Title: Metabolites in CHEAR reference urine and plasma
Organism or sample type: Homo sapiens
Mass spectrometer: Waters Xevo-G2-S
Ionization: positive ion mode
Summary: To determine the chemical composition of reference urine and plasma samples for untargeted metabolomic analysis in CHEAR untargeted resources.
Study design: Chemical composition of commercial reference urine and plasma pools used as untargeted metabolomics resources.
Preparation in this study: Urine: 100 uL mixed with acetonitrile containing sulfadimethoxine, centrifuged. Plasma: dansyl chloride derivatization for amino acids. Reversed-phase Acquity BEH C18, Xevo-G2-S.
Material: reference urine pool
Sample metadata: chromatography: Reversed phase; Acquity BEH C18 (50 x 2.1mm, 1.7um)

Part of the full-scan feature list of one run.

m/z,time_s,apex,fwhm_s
304.121,160,3.2e2,6
161.082,160,2.2e2,10
257.101,161,2.3e2,17
134.065,161,2.1e2,6
320.126,161,1.8e2,12
239.065,161,1.6e2,5
343.180,161,9.4e1,11
231.084,162,5.3e2,8
259.121,162,4.2e2,6
252.061,162,3.1e2,13
224.122,162,3.1e2,16
186.111,162,2.3e2,7
378.160,162,1.8e2,8
142.054,163,6.3e2,10
117.057,163,5.0e2,12
309.133,163,3.6e2,10
286.122,163,3.3e2,7
172.261,163,3.2e2,7
228.113,163,2.9e2,13
279.113,163,2.1e2,30
143.218,163,1.1e2,6
316.142,164,2.1e2,6
304.158,164,1.8e2,10
305.133,164,1.7e2,6
293.101,165,5.7e2,7
134.059,165,2.7e2,12
226.098,165,2.6e2,7
302.163,165,2.2e2,7
166.042,165,1.0e2,5
302.147,166,3.6e2,3
139.995,166,3.6e2,11
140.012,166,3.2e2,8
158.074,166,1.7e2,12
149.065,166,1.5e2,9
171.151,166,1.1e2,11
257.112,168,2.9e2,16
160.246,168,2.2e2,8
199.003,168,1.9e2,16
194.120,169,6.4e2,19
181.030,169,2.6e2,10
252.078,170,3.1e2,8
331.166,170,2.8e2,10
310.147,171,1.7e2,11
202.097,171,1.5e2,13
282.140,171,1.2e2,8
157.071,171,1.2e2,9
310.132,172,4.4e2,12
198.102,172,4.0e2,9
200.029,172,2.6e2,13
97.076,172,2.1e2,6
460.248,172,1.4e2,7
196.999,172,1.2e2,10
273.134,173,6.9e2,5
157.977,173,2.8e2,14
370.252,173,2.3e2,6
194.135,173,8.1e1,6
257.100,174,3.6e2,5
214.989,174,3.5e2,11
186.113,174,2.2e2,10
252.063,174,2.0e2,14
255.132,174,1.8e2,8
303.135,174,1.8e2,9
139.988,174,1.7e2,6
371.220,175,2.3e2,5
279.079,175,2.3e2,8
116.057,175,8.9e1,6
370.233,176,5.8e2,7
221.016,176,5.6e2,12
186.029,176,1.5e2,10
206.029,177,6.0e2,4
221.025,177,5.5e2,6
155.980,177,2.2e2,14
155.971,177,2.2e2,8
194.108,177,2.2e2,9
181.027,177,2.2e2,10
186.099,177,1.7e2,7
160.251,178,1.9e2,10
112.020,178,1.8e2,14
112.024,179,2.3e2,13
348.153,179,2.0e2,4
224.143,179,1.7e2,9
271.109,179,1.1e2,5
258.118,180,6.6e2,5
258.140,180,3.4e2,8
329.164,181,5.0e2,10
300.150,181,4.7e2,6
130.067,181,4.0e2,9
214.992,181,3.5e2,15
239.061,181,1.3e2,6
382.224,181,1.2e2,10
258.131,182,5.0e2,11
306.151,183,4.9e2,8
288.103,183,3.9e2,5
140.080,185,1.3e2,8
143.068,186,6.8e2,4
323.155,186,4.0e2,6
145.071,186,3.5e2,7
122.069,186,2.6e2,10
200.125,186,1.5e2,7
142.057,186,1.4e2,6
